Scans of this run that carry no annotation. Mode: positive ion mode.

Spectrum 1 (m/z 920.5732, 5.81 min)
strong (>30%): 874.511 918.586 875.514 888.529 294.120 889.523 745.452 275.124 139.074 401.241 875.608 235.133 393.220 263.177

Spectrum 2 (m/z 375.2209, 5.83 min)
strong (>30%): 235.131 355.128 333.247 290.185 169.114 189.097 329.170 373.188 134.983 313.097 260.169 268.296 271.170 331.191

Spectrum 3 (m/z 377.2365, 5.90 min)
strong (>30%): 235.132 331.189 375.218
medium (5-30%): 360.227 288.169 236.133 291.153 374.219 359.214 275.164 329.173 343.220 205.116 221.123

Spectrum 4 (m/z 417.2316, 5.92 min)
strong (>30%): 219.100 245.113
medium (5-30%): 259.133 179.071 371.183 246.115 313.179 193.087 194.092 220.102 314.174 207.102 199.071 388.212

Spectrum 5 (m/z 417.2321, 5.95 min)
strong (>30%): 219.099 245.116 259.132 179.069 371.182 417.228
medium (5-30%): 220.101 372.192 227.107 313.179 383.223 205.083 215.101 221.111

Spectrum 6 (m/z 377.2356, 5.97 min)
strong (>30%): 375.212 235.131 275.161 290.184
medium (5-30%): 289.177 359.219 331.184 360.223 343.225 332.193 301.176 277.153 131.089 193.117

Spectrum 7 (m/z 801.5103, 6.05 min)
strong (>30%): 417.229 404.261 450.094 447.901 610.363 797.501 799.486 384.952 529.239 782.474 409.207 133.084 289.130 391.709

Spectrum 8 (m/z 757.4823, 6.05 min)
strong (>30%): 757.472
medium (5-30%): 533.357 534.369 313.199 701.633 605.385 424.252 360.233 351.272 390.367 401.224 739.450 407.203 548.169

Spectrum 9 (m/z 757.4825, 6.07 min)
strong (>30%): 407.191 551.369 133.091 209.930 423.245 126.073 353.173 579.826 264.153 413.318 387.204 576.758 628.341 415.096

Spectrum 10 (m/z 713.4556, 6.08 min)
strong (>30%): 593.396 239.179 404.108 347.177 109.105 226.951 510.975 206.086 223.125 348.220 163.112 222.148 313.266 355.177

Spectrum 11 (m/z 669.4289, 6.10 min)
strong (>30%): 599.106 229.047 667.320 326.055 215.056 382.180 539.777 177.026 277.933 511.970 312.084 302.237 655.094 666.559

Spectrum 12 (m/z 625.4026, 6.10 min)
strong (>30%): 428.326 303.123 320.230 497.163 251.000 363.007 446.011 200.104 297.141 400.168 428.240 419.304 490.118 133.068

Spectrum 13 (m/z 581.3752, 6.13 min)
strong (>30%): 498.185 217.046 146.063 269.116 548.263 494.230 227.082 331.182 498.109 171.061 243.293 259.111 493.191 164.916

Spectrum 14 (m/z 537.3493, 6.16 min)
strong (>30%): 247.218 175.146 343.162 373.180 379.815 409.282 417.904 164.105 281.045 170.096 221.114 109.099 215.089 307.139

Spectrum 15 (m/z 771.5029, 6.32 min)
strong (>30%): 376.229 619.405 292.155 375.228 769.375 575.425 237.161 361.178 347.055 271.892 282.194 375.313 403.257 769.457

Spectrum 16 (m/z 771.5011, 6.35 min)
strong (>30%): 619.403 306.163 226.947 375.225 376.227
medium (5-30%): 769.412 727.066 264.969 423.124 455.804 575.447 265.150 279.103 383.251

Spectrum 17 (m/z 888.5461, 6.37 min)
strong (>30%): 842.485 843.484 886.520 226.953 842.608
medium (5-30%): 786.469 158.965 493.240 468.180 741.458 803.943 808.917 550.269 658.423

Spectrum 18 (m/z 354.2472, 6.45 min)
strong (>30%): 229.079 220.011 137.095 145.064 133.063 191.072 291.207 151.062 217.139 336.242 147.116 224.912 261.152 313.181

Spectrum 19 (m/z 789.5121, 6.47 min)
strong (>30%): 587.365 676.413 771.485 661.381 662.379 448.262 548.283 711.207 658.401 447.261 582.282 786.488 257.147 379.918

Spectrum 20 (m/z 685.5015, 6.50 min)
strong (>30%): 354.240
medium (5-30%): 355.241 357.206 356.241 135.082 333.268 528.768 575.234 636.401 553.298 92.871 351.168 432.141 504.369

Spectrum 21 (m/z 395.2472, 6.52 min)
strong (>30%): 235.134 361.235 307.155 362.233
medium (5-30%): 393.243 236.130 249.155 308.154 295.155 209.172 233.149 380.299 346.242 220.147

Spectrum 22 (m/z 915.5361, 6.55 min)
strong (>30%): 597.373 598.380
medium (5-30%): 781.481 226.968 195.085 686.315 441.232 225.122 552.339 245.109 506.244 594.797 913.514 317.201

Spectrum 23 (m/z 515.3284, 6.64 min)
strong (>30%): 226.951 371.148 472.228 166.096 339.671 452.029 512.336 513.319 278.086 201.113 496.971 303.071 259.133 299.154

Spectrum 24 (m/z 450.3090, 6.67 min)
strong (>30%): 386.301 328.262
medium (5-30%): 387.305 356.291 148.074 329.253 344.256 372.286 340.232 245.166 273.166 314.137 406.251 333.707

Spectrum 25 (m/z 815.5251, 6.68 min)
strong (>30%): 815.514
medium (5-30%): 441.239 423.164 340.104 569.353 227.070 414.764 314.278 510.268 197.990 811.553 269.157 347.878 460.148

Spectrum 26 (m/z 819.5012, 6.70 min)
strong (>30%): 816.508 817.505 815.505 667.399 423.227
medium (5-30%): 668.403 376.230 802.533 353.884 392.205 324.213 817.443 161.135 248.172

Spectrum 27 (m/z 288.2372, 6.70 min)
strong (>30%): 105.070 286.309 286.283 106.072 95.095 122.096
medium (5-30%): 103.058 255.172 204.132 247.129 107.087 253.110 220.924 130.071

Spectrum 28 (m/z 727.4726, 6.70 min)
strong (>30%): 497.198 226.952 289.979 175.151 407.218 379.913 201.091 394.210 507.265 599.285 725.422 216.088 270.976 637.611

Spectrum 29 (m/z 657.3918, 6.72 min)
strong (>30%): 361.233 429.180 159.057 655.310 333.200 469.268 581.231 469.369 655.224 655.375 336.162 107.968 362.241 388.921

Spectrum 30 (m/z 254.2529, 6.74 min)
strong (>30%): 195.175 149.133 142.122 184.168 213.186 156.141 170.159 85.116 109.073 135.114 94.079 107.083 173.050
medium (5-30%): 196.068

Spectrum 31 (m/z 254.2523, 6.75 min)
strong (>30%): 213.184 177.163 149.132 184.166 194.092 213.082 142.078 212.217
medium (5-30%): 170.155 177.013 181.056 196.174 195.172 123.116

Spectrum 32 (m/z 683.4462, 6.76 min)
strong (>30%): 331.175 371.157 487.335 333.217 597.326 403.325 227.127 329.132 301.183 598.240 287.198 519.378 681.520 536.251

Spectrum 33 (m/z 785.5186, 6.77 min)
strong (>30%): 389.241 676.357 633.418 292.153
medium (5-30%): 390.244 677.359 634.422 767.455 385.232 407.256 401.242 445.254 421.259 579.306

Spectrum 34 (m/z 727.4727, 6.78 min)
strong (>30%): 725.477 257.152 725.441
medium (5-30%): 480.251 559.105 198.974 359.222 417.204 563.377 137.056 392.250 419.230 548.273 707.350

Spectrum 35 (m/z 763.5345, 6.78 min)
strong (>30%): 512.369 379.256 242.174
medium (5-30%): 761.505 513.373 164.104 498.358 311.232 361.225 339.228 212.134 380.266 417.208 100.113

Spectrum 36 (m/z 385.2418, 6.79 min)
strong (>30%): 383.217 365.217 253.161 193.100 211.152 382.287 251.180 177.050 339.188 342.219 135.122 345.119 266.205 214.071

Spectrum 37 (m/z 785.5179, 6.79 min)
strong (>30%): 389.242 676.358 390.247 292.152 633.421 385.234
medium (5-30%): 677.362 635.419 407.246 662.329 446.258 634.423 419.237 630.358

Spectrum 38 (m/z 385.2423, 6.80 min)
strong (>30%): 383.216 224.161 256.131 200.116 207.119 230.858 323.258 155.084 209.086 354.282 160.118 225.041 175.111 273.209

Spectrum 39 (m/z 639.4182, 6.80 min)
strong (>30%): 359.215 287.238 333.199 361.241 145.066 480.390 413.278 553.294 360.218 403.216 289.191 325.240 233.147 317.143

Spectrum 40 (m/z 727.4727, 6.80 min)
strong (>30%): 725.448 371.152 205.082 604.893 165.136 385.232 473.297 484.385 599.339
medium (5-30%): 351.239 188.036 234.109 258.154 316.958

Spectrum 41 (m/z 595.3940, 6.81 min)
strong (>30%): 509.278 359.218 381.195 159.010 227.125 301.151 423.217 489.815 320.059 155.066 227.028 578.011 587.216 365.240

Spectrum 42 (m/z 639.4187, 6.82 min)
strong (>30%): 171.066 480.386 237.137 361.233 188.143 370.252 214.083 328.257 170.089 327.181 553.295 181.019 274.144 199.092

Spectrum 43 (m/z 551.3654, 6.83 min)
strong (>30%): 551.358
medium (5-30%): 259.121 466.300 453.228 531.385 509.247 199.033 264.147 535.276 438.338 263.009 244.139 227.037 407.183

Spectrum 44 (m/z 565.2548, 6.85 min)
strong (>30%): 550.218 454.322 548.267 536.243 484.132 547.227 464.248 257.111 157.083 547.276 177.056 493.263 551.219
medium (5-30%): 406.228

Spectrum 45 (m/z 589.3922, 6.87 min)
strong (>30%): 375.188 389.205
medium (5-30%): 359.192 376.194 390.209 346.185 407.214 343.164 573.394 360.203 571.371 391.214 408.217 220.094

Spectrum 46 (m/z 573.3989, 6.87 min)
strong (>30%): 541.361 542.359 571.368 447.257
medium (5-30%): 539.351 511.181 163.114 285.240 286.253 513.871 183.034 207.101 491.291 559.372

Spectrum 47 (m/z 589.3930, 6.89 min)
strong (>30%): 375.188 389.204 359.194
medium (5-30%): 390.209 376.191 407.214 343.163 357.177 360.196 571.371 346.186 220.097
weak (<5%): 408.220 391.212

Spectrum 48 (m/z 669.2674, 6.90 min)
strong (>30%): 582.247 553.245 583.252 523.231 518.200 512.239 654.251 565.242 505.220 667.240 539.225 667.355
medium (5-30%): 390.194 567.228

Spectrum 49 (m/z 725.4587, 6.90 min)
strong (>30%): 598.346 599.345
medium (5-30%): 612.356 234.105 274.146 501.280 613.362 618.285 203.049 722.241 581.576 392.181 211.090 430.222

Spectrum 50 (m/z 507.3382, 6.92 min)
strong (>30%): 171.056 421.219 268.972 233.220 452.161 196.132 359.229 505.425 381.189 125.020 180.095 132.042 145.026 287.150

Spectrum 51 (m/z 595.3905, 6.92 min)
strong (>30%): 595.383
medium (5-30%): 262.141 311.209 592.398 346.169 192.070 214.071 241.165 228.067 416.111 593.464 229.123 330.860 384.686

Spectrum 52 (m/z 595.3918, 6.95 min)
strong (>30%): 137.128 248.907 125.005 429.753 199.090 276.132 317.207 382.282 432.174 459.270 182.043 255.087 446.088 509.289

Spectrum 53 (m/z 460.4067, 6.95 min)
strong (>30%): 460.402
medium (5-30%): 419.188 302.957 342.156 425.275 337.165 377.191 174.998 116.048 418.225 330.021 441.333 458.338 124.085

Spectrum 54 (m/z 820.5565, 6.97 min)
strong (>30%): 437.266 533.360 534.362 802.527
medium (5-30%): 817.468 803.536 401.274 717.472 423.259 438.268 535.370 225.111 321.207 818.482

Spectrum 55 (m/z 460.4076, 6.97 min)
strong (>30%): 441.319 130.041 175.077 333.206 265.192 377.235 415.445 215.106 405.189 337.159 243.107 268.880 379.244 139.079

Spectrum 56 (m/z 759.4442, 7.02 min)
strong (>30%): 646.348 632.332 633.341 647.355 363.252 268.094 260.127 501.358 535.280 226.950 279.216 471.140 239.096 285.248

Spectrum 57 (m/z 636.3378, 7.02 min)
strong (>30%): 636.329
medium (5-30%): 446.244 472.370 182.968 347.152 461.260 282.117 455.355 226.948 272.844 325.233 244.151 634.439 252.140

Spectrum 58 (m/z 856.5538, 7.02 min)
strong (>30%): 856.544
medium (5-30%): 771.472 673.419 753.489 772.488 674.407 480.253 758.474 597.063 333.196 672.414 207.142 345.182 123.081

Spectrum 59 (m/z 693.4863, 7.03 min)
strong (>30%): 363.254 555.793 359.214 285.245 513.377 415.166 378.192 605.389 620.288 409.222 443.251 337.237 482.903 269.966

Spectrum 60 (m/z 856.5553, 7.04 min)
strong (>30%): 771.492 672.406 673.415
medium (5-30%): 753.462 773.447 674.417 226.949 753.528 760.457 758.463 196.066 569.289 372.197 719.407

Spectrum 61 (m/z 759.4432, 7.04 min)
strong (>30%): 632.331 646.351 647.349
medium (5-30%): 285.244 263.122 274.145 369.212 577.453 633.338 757.450 535.289 275.154 182.045 632.177

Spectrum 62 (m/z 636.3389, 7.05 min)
strong (>30%): 426.262 408.255 300.244 239.109 359.169 303.197 459.249 277.089 410.250 629.817 320.121 633.359 564.905 565.321

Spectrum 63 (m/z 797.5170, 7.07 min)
strong (>30%): 624.364 469.277 625.369 410.201 218.118 403.297 569.307
medium (5-30%): 217.087 795.477 252.927 795.389 299.183 470.293 247.205

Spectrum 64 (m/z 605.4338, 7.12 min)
strong (>30%): 458.715 373.188 402.201 591.162 334.227 508.184 519.245 556.932 287.254 566.119 401.061 579.984 598.989 285.244

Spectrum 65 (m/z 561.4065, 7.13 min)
strong (>30%): 561.399
medium (5-30%): 450.186 390.304 469.287 559.400 247.800 367.175 541.141 547.363 135.011 497.975 301.165 522.252
weak (<5%): 558.419

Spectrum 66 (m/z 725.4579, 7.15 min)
strong (>30%): 598.341 723.418 599.347 612.361 331.221
medium (5-30%): 236.144 247.089 681.452 414.898 668.267 204.071 407.143 288.160 234.113

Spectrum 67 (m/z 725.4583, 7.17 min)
strong (>30%): 723.430 598.342 599.352 226.951 274.143 387.243 651.077 562.192 722.439 385.328 411.185 284.066 183.178 401.157

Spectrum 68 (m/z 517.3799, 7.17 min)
strong (>30%): 517.373
medium (5-30%): 434.258 453.178 169.003 182.094 332.234 362.924 230.082 453.271 209.115 381.275 199.154 352.221 362.810

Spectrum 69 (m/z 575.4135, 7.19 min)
strong (>30%): 543.376 349.175 513.369 317.149 573.385 544.376 545.391 318.148
medium (5-30%): 350.225 559.387 295.124 108.053 327.253 561.894

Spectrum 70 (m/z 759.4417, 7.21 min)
strong (>30%): 286.260 399.182 646.348 268.091 135.080 165.054 447.030 237.219 339.233 632.325 401.210 412.158 212.133 448.676

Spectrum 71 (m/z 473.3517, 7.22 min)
strong (>30%): 473.345
medium (5-30%): 454.165 359.220
weak (<5%): 352.123 417.764 411.180 200.953 181.125 429.195 367.175 410.321 385.179 417.699 180.018

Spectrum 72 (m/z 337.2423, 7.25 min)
strong (>30%): 291.195 319.229
medium (5-30%): 223.130 125.102 273.184 234.164 235.136 292.195 291.259 278.248 133.105 321.139 233.770 239.160

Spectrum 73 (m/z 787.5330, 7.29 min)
strong (>30%): 785.506 634.419 313.238 688.829 311.279 164.087 252.120 460.456 633.411 258.253 285.255 294.164 697.411 756.778

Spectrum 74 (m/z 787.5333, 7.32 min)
strong (>30%): 785.528 633.412 252.118 390.240 367.255 379.213 633.458 239.117 420.932 169.072 299.120 718.514 785.479 437.753

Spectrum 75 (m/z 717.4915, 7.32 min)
strong (>30%): 391.242 194.118 243.185 158.964 242.175 392.249 339.220 212.128 436.288 689.492 238.175 297.215 325.211 410.091

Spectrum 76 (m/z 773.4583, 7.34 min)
strong (>30%): 646.344 647.349
medium (5-30%): 659.385 648.346 649.363 531.279 271.163 684.681 285.241 384.237 549.316 533.382 184.083 379.209

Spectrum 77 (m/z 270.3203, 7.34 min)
strong (>30%): 268.263 141.164 221.893 205.193 236.104 135.115 171.159 166.168 153.021 155.143 166.127 206.927

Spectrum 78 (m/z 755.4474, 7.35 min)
strong (>30%): 285.240 628.337 751.456 752.493 753.479 629.338 751.507 391.244 752.456 345.220 324.149 528.333 533.368 693.830

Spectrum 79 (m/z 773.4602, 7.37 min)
strong (>30%): 646.343 647.345
medium (5-30%): 659.367 648.350 274.144 549.286 287.109 383.232 268.095 512.307 516.731
weak (<5%): 401.241 538.246 707.426

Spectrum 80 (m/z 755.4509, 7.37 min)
strong (>30%): 628.331 752.466 751.470 629.339 753.484 100.109
medium (5-30%): 500.305 579.458 246.111 630.349 598.443 642.352 367.259 695.394

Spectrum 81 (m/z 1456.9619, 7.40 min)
strong (>30%): 739.459 740.465
medium (5-30%): 717.485 856.542 741.460 283.027 913.687 327.159 744.410 413.226 741.183
weak (<5%): 739.611 773.406

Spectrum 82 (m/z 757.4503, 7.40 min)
strong (>30%): 755.433
medium (5-30%): 629.340 628.327 753.456 321.086 385.186 379.267 738.552 210.146 396.926 313.280 453.160 216.984 226.956

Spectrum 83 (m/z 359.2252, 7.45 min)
strong (>30%): 359.220
medium (5-30%): 235.099 200.073 233.111 313.178 313.213 226.953 356.382 206.163 245.721 194.080 275.080 305.060 273.143

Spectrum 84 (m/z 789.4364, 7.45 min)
strong (>30%): 662.318 226.952 787.518 680.386 679.378 663.320 451.142 165.098 211.094 399.213 678.487 385.186 259.108 469.263

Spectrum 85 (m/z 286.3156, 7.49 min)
strong (>30%): 284.329
medium (5-30%): 209.129 220.939 122.977 187.183 127.157 275.754 159.112 284.294

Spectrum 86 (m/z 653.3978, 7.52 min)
strong (>30%): 653.389
medium (5-30%): 425.176 469.279 330.220 97.103 345.242 111.107 218.055 281.174 367.175 414.229 577.245 581.254 285.241

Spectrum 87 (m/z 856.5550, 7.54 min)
strong (>30%): 661.372 854.527 662.383 772.488 771.483 746.427
medium (5-30%): 747.432 675.354 253.151 311.054 193.160 769.460 775.420 395.242

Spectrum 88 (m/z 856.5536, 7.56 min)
strong (>30%): 854.523 661.367
medium (5-30%): 771.481 772.481 548.289 769.473 746.423 789.090 173.052 770.489 226.957 662.377 853.534 826.511

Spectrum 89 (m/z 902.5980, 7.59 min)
strong (>30%): 345.239 900.505 340.140 346.255 560.136 462.210 258.097 560.339 461.345 898.661 612.957 142.943 229.141 652.783

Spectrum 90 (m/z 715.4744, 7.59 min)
strong (>30%): 588.360 589.360 234.107 242.176
medium (5-30%): 226.949 369.238 394.306 662.445 344.168 555.379 305.919 713.430 388.894 475.720

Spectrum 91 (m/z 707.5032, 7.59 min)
strong (>30%): 466.721 511.191 289.133 448.200 579.390 687.377 239.185 388.257 390.270 531.357 425.234 193.130 359.221 364.203

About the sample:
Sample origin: Cyanobacteria
Instrument: maXis
Preparation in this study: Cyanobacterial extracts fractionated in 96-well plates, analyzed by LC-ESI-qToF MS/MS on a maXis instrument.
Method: LC-ESI-qToF MS/MS, maXis
Data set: Cyanobacteria
